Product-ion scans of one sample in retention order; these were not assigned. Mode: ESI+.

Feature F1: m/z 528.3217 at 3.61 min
strong (>30%): 528.321
medium (5-30%): 114.066 133.085 140.091 268.227 427.224 445.215 449.008 470.295 496.287

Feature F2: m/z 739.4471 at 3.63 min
strong (>30%): 739.442
medium (5-30%): 82.945 246.200 279.130 279.233 440.997 644.016 645.029 677.869 680.338

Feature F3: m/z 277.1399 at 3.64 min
strong (>30%): 277.141
medium (5-30%): 80.950 109.104 147.010 179.070 191.002 197.200 201.036 259.171 275.269

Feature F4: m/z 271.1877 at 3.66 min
strong (>30%): 82.942 88.076 214.055 244.924 255.210 256.263 271.186

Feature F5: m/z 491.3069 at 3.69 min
strong (>30%): 491.301
medium (5-30%): 80.949 89.059 153.103 281.240 404.788 455.254 455.508 488.768 488.798

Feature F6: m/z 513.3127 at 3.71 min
strong (>30%): 513.315
medium (5-30%): 158.090 166.106 414.303 440.494 476.783 510.326 510.812
weak (<5%): 334.946 453.122

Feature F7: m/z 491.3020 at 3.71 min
strong (>30%): 491.297
medium (5-30%): 133.085 147.102 163.069 165.100 205.040 213.143 320.991 321.959 360.884

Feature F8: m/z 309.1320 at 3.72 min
strong (>30%): 309.133
medium (5-30%): 165.858 188.921 195.100 235.135 257.919 288.103 307.196
weak (<5%): 114.915

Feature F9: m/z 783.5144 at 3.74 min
strong (>30%): 189.031 399.159 477.173 545.298 557.339 608.894 627.824 635.333 719.028 781.489

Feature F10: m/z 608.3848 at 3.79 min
strong (>30%): 101.063 176.119 245.153 353.153 383.327 394.948 519.145 520.146 543.827 605.416

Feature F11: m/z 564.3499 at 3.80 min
strong (>30%): 564.343
medium (5-30%): 89.059 133.091 187.091 191.123 260.156 402.001 430.753 435.004 477.279

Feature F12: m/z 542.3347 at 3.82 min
strong (>30%): 542.336
medium (5-30%): 89.060
weak (<5%): 80.948 103.075 133.085 159.137 201.128 344.758 363.048 501.273

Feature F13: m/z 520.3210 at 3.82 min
strong (>30%): 520.323
medium (5-30%): 81.032 101.058 103.025 126.087 160.985 169.110 285.843 503.333 504.027

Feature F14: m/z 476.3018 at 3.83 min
strong (>30%): 476.299
medium (5-30%): 89.059 147.101 181.126 227.070 349.082 356.836 363.970 473.280 473.785

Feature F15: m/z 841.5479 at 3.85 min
strong (>30%): 841.554
medium (5-30%): 86.095 522.219 568.314 598.805 652.896 659.986 693.028 719.721 823.872

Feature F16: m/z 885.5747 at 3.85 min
strong (>30%): 885.582
medium (5-30%): 173.100 181.070 502.275 703.767 761.935 879.061 882.631 883.522 883.929

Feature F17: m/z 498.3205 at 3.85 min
strong (>30%): 89.059 103.074 131.086 133.088 191.127 195.059 213.103 248.072 301.252
medium (5-30%): 177.167

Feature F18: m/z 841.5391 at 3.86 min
strong (>30%): 841.541
medium (5-30%): 83.022 321.028 450.977 540.316 613.119 626.165 714.725 764.869 772.159

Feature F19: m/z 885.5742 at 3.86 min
strong (>30%): 885.575
medium (5-30%): 86.059 193.049 204.944 267.931 273.014 286.135 338.826 451.751 826.333

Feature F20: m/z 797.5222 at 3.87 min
strong (>30%): 797.526
medium (5-30%): 314.105 444.049 652.782 667.516 696.822 700.969 756.748 779.298 792.742

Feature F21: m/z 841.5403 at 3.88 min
strong (>30%): 841.544
medium (5-30%): 181.088 587.069 652.130 664.149 669.158 688.453 690.078 787.439 793.289

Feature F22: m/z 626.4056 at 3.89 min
strong (>30%): 623.034 624.033
medium (5-30%): 255.215 477.997
weak (<5%): 227.927 338.105 351.958 352.966 622.033 623.875

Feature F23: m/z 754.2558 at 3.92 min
strong (>30%): 286.130 299.140 450.114 584.266 585.263
medium (5-30%): 239.119 311.863 468.121 506.824 673.254

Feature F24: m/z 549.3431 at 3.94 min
strong (>30%): 549.341
medium (5-30%): 89.061 147.101 231.108 458.913
weak (<5%): 103.072 239.125 338.152 373.227 426.987

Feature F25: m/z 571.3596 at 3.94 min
strong (>30%): 571.354
medium (5-30%): 220.093 271.179 299.131 534.819
weak (<5%): 103.077 147.097 183.130 188.866 191.127

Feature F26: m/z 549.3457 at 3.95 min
strong (>30%): 549.345
medium (5-30%): 103.074 133.080 147.100 191.127
weak (<5%): 90.063 235.160 330.143 414.783 530.216

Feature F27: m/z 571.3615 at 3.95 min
strong (>30%): 89.059 97.067 141.024 205.095 260.977 437.905 503.046 518.988 559.419 568.861

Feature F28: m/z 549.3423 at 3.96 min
strong (>30%): 549.341
medium (5-30%): 101.058 116.081 117.093 147.105 200.123 220.158 501.118 529.207 531.213

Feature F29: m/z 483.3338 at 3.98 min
strong (>30%): 155.147 161.120 163.061 173.096 176.989 187.111 279.181 329.178 348.936 415.165

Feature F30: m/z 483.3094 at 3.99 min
strong (>30%): 483.305
medium (5-30%): 87.078 103.075 116.081 153.077 163.077 205.149 210.964 445.303 481.292

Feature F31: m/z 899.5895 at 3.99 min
strong (>30%): 899.602
medium (5-30%): 254.146 437.191 462.288 553.912 745.883 823.325 841.955 896.953 897.451

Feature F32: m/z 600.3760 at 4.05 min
strong (>30%): 600.377
medium (5-30%): 89.059 101.059 103.072 104.078 162.103 209.122 346.874 484.926 597.379

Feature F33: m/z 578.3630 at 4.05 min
strong (>30%): 578.362
medium (5-30%): 89.059 103.073 145.086 237.110 333.042 343.202 362.998 429.859 554.638

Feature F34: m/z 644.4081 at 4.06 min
strong (>30%): 133.087 644.406
medium (5-30%): 169.112 189.150 249.171 263.973 299.135 389.070 510.552 608.360

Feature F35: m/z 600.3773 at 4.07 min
strong (>30%): 600.373
medium (5-30%): 187.140 198.133 426.839 483.203 511.118 536.148
weak (<5%): 109.075 232.163 282.172

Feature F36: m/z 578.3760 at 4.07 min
strong (>30%): 103.075 140.098 147.105 154.101 187.115 265.026 309.129 463.268 479.655 525.194

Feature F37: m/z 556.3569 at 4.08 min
strong (>30%): 556.350
medium (5-30%): 89.058 133.082 135.113 147.100 177.111 191.134 214.014 333.205 554.839

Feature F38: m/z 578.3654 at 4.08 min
strong (>30%): 578.362
medium (5-30%): 89.060 103.075 133.088 158.908 161.118 198.134 411.264 535.310 571.330

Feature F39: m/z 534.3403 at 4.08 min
strong (>30%): 534.340
medium (5-30%): 85.102 89.063 140.899 147.096 161.113 293.197 363.238 398.899 518.165

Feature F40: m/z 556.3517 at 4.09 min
strong (>30%): 556.348
medium (5-30%): 90.978 103.074 133.087 147.095 176.067 198.135 293.197 400.259 550.812

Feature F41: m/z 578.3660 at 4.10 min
strong (>30%): 578.363
medium (5-30%): 191.125 203.063 250.186 279.175 289.181 345.099 521.300 530.089 549.833

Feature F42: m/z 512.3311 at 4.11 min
strong (>30%): 89.058 133.080 181.094 258.097 328.861 392.226 432.261 455.204 462.030 465.001

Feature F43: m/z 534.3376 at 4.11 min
strong (>30%): 534.335
medium (5-30%): 89.060 90.974 99.082 101.058 135.004 147.100 259.972 431.234 437.262

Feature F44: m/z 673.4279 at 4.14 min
strong (>30%): 673.422
medium (5-30%): 176.122 177.108 303.198 318.205 458.865 507.013 590.728 645.007 671.445

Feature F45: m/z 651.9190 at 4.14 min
strong (>30%): 651.911
medium (5-30%): 89.059 176.122 180.114 189.108 563.675 602.344 621.901 644.022 648.945

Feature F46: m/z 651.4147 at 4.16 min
strong (>30%): 651.413
medium (5-30%): 171.097 205.132 240.986 338.025 486.961 511.282 563.355 630.385 648.399

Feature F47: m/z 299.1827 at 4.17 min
strong (>30%): 299.184
medium (5-30%): 101.059 111.079 141.128 143.116 203.039 214.986 257.247 279.229 297.179

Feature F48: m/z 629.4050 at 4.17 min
strong (>30%): 629.401
medium (5-30%): 103.078 133.087 136.077 187.122 217.122 567.265 626.924 627.411 627.492

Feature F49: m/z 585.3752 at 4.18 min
strong (>30%): 299.136 585.367
medium (5-30%): 136.079 157.105 282.173 300.154 306.177 482.762 527.326 583.262

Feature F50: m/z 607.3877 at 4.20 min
strong (>30%): 607.386
medium (5-30%): 183.135 205.143 249.157 260.244 284.892 318.070 348.149 411.937 503.179

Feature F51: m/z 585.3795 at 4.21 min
strong (>30%): 299.139 585.374
medium (5-30%): 109.077 142.937 300.132 300.702 399.227 413.071 479.191 535.315

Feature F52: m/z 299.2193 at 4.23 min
strong (>30%): 299.218
medium (5-30%): 83.022 95.087 149.132 196.859 244.799 264.200 279.162 283.155 297.209

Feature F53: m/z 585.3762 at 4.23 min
strong (>30%): 585.373
medium (5-30%): 133.088 147.102 228.133 245.156 294.067 299.138 414.861 583.344 583.695

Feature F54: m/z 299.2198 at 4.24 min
strong (>30%): 299.219
medium (5-30%): 109.102 111.123 129.034 151.148 202.799 221.032 222.866 281.741 282.168

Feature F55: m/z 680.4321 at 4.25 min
strong (>30%): 680.425
medium (5-30%): 90.976 103.075 147.104 148.107 337.020 423.272 534.964 645.417 678.454

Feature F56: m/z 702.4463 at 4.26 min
strong (>30%): 644.009
medium (5-30%): 178.110 199.137 209.121 274.178 281.082 420.099 585.370 630.814 652.701

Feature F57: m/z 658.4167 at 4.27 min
strong (>30%): 658.423
medium (5-30%): 131.083 302.016 321.013 409.208 489.113 571.147 579.992 622.896 623.380

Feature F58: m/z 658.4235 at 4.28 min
strong (>30%): 658.415
medium (5-30%): 147.098 172.111 233.130 276.174 329.219 409.166 442.292 443.180 621.941

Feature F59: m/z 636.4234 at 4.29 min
strong (>30%): 101.060 103.076 143.109 191.125 218.009 449.263 487.099 577.187 595.459 616.021

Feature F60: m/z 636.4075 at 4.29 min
strong (>30%): 636.403
medium (5-30%): 89.061 147.099 201.111 221.148 429.931 457.140 575.220 613.385 633.417

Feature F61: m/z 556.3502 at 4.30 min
strong (>30%): 556.354
medium (5-30%): 103.073 133.081 179.115 243.108 350.898 365.132 525.805 553.838 553.902

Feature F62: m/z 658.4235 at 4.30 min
strong (>30%): 658.419
medium (5-30%): 147.107 149.093 205.151 291.825 459.220 526.995 602.022 617.339 636.894

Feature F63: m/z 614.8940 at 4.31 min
strong (>30%): 614.897
medium (5-30%): 145.116 147.100 165.048 192.842 373.225 401.255 535.289 571.290 613.381

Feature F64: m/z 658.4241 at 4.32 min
strong (>30%): 658.422
medium (5-30%): 203.156 213.038 235.152 293.177 296.189 494.838 563.282 572.706 632.347

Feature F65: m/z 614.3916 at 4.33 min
strong (>30%): 614.387
medium (5-30%): 101.060 103.075 105.054 159.139 161.125 187.113 244.096 580.952 611.884

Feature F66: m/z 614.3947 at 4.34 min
strong (>30%): 614.392
medium (5-30%): 87.075 147.107 205.143 237.161 238.143 252.168 313.221 419.200 462.196

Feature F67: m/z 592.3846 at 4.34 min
strong (>30%): 592.379
medium (5-30%): 115.073 117.089 161.121 172.106 377.311 476.872 526.006 588.542 590.346

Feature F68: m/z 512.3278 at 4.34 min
strong (>30%): 512.325
medium (5-30%): 103.075 217.108 288.189 334.193 351.123 364.896 432.177 482.296 510.333

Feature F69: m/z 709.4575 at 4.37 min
strong (>30%): 142.008 437.207 666.399 709.451
medium (5-30%): 281.187 301.827 311.210 423.288 490.974 616.159

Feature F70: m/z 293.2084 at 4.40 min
strong (>30%): 293.207
medium (5-30%): 107.965 163.076 178.018 195.002 246.926 291.191
weak (<5%): 90.978 237.111 249.127

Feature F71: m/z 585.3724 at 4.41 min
strong (>30%): 585.376
medium (5-30%): 81.031 85.065 89.060 113.055 131.104 244.846 352.936 385.740 532.992

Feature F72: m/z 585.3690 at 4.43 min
strong (>30%): 585.372
medium (5-30%): 89.060 172.849 249.020 271.001 299.136 330.021 450.870
weak (<5%): 264.079 286.951

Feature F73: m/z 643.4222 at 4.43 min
strong (>30%): 643.420
medium (5-30%): 145.088 149.068 286.940 293.172 407.174 528.814 607.371 640.416 640.891

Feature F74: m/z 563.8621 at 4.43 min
strong (>30%): 563.860
medium (5-30%): 103.072 159.138 303.179 309.208 358.839 389.800 475.270 484.557 560.349

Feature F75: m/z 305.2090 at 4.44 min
strong (>30%): 305.209
medium (5-30%): 80.949 167.993 212.237 247.175 247.239 264.793 266.029 290.922 296.332

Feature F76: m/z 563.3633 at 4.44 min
strong (>30%): 563.360
medium (5-30%): 159.143 189.152 200.859 237.159 310.701 366.152 459.141 560.354 561.418

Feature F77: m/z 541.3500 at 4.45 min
strong (>30%): 541.345
medium (5-30%): 145.126 165.088 169.084 177.116 285.177 377.983 387.259 478.416 498.946

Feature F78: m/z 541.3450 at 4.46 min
strong (>30%): 541.344
medium (5-30%): 89.058 102.068 145.122 303.156 312.934 379.841 387.293 498.534 506.732

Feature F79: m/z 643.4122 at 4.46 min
strong (>30%): 643.410
medium (5-30%): 85.065 103.071 104.078 322.244 407.101 443.305 466.739 504.776 614.892

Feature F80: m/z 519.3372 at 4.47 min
strong (>30%): 519.332
medium (5-30%): 89.058 95.088 128.953 249.173 303.189 415.170 441.053 468.409 472.377

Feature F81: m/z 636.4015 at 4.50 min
strong (>30%): 636.408
medium (5-30%): 159.142 239.807 288.205 296.692 298.954 422.917 453.261 541.494 585.099

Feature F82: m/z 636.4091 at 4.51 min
strong (>30%): 636.404
medium (5-30%): 101.101 177.111 188.117 278.902 303.202 337.136 372.829 373.924 539.904

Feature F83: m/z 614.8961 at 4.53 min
strong (>30%): 299.143 612.927 614.890
medium (5-30%): 159.101 160.108 297.206 480.264 494.256 494.928 585.850

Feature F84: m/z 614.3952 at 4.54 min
strong (>30%): 614.387
medium (5-30%): 80.948 147.103 237.161 266.977 297.124 297.238 313.989 548.690 603.394

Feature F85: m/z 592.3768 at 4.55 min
strong (>30%): 592.381
medium (5-30%): 87.040 133.084 180.102 189.147 325.213 335.207 524.830 542.820 590.323

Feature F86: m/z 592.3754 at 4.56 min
strong (>30%): 592.380
medium (5-30%): 115.112 133.085 292.208 293.221 313.202 323.719 351.221 524.200 589.896

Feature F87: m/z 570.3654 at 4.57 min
strong (>30%): 570.365
medium (5-30%): 119.107 147.101 279.185 352.866 353.174 513.103 552.299 553.984 561.386

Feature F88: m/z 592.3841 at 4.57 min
strong (>30%): 592.378
medium (5-30%): 133.087 175.036 191.131 266.177 319.123 424.798 587.694 589.361 589.425

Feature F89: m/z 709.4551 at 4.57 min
strong (>30%): 709.452
medium (5-30%): 231.136 232.103 259.173 366.124 418.755 453.477 476.287 613.565 671.170

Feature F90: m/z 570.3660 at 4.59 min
strong (>30%): 570.366
medium (5-30%): 87.078 89.057 133.087 346.766 347.225 363.761 374.030 463.930 476.141

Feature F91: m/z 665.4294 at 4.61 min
strong (>30%): 665.429
medium (5-30%): 101.069 116.070 323.173 334.249 366.177 569.009 591.298 622.038 662.959

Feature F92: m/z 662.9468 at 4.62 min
strong (>30%): 103.074 133.092 186.015 189.145 217.177 352.778 534.325 537.704 566.836 575.561

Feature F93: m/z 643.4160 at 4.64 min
strong (>30%): 643.411
medium (5-30%): 87.043 87.080 131.098 175.130 361.236 471.092 563.244 607.199 641.762

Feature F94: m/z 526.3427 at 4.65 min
strong (>30%): 526.343
medium (5-30%): 80.949 133.084 145.125 167.113 189.112 221.084 227.207 327.186 338.993

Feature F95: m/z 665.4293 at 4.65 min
strong (>30%): 665.426
medium (5-30%): 101.099 116.112 340.893 431.100 438.214 498.989 570.222 592.685 638.854

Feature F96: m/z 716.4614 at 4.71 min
strong (>30%): 716.457
medium (5-30%): 115.101 133.079 165.035 187.112 307.208 345.251 630.009 633.425 661.486

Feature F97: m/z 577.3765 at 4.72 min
strong (>30%): 577.374
medium (5-30%): 129.087 161.116 177.119 229.155 262.010 295.223 441.133 485.285 575.388

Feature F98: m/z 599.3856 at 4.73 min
strong (>30%): 599.385
medium (5-30%): 133.106 277.214 341.299 380.223 452.158 458.147 466.192 596.393 597.402

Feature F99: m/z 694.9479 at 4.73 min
strong (>30%): 694.949
medium (5-30%): 347.230 360.759 405.328 519.267 543.266 655.407 691.443 692.438 692.477

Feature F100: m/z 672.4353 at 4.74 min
strong (>30%): 672.434
medium (5-30%): 89.058 103.075 115.964 159.134 171.002 189.145 205.146 341.191 597.264

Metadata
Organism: Homo sapiens
MS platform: maXis
Title: DrugMetabolism
Keywords: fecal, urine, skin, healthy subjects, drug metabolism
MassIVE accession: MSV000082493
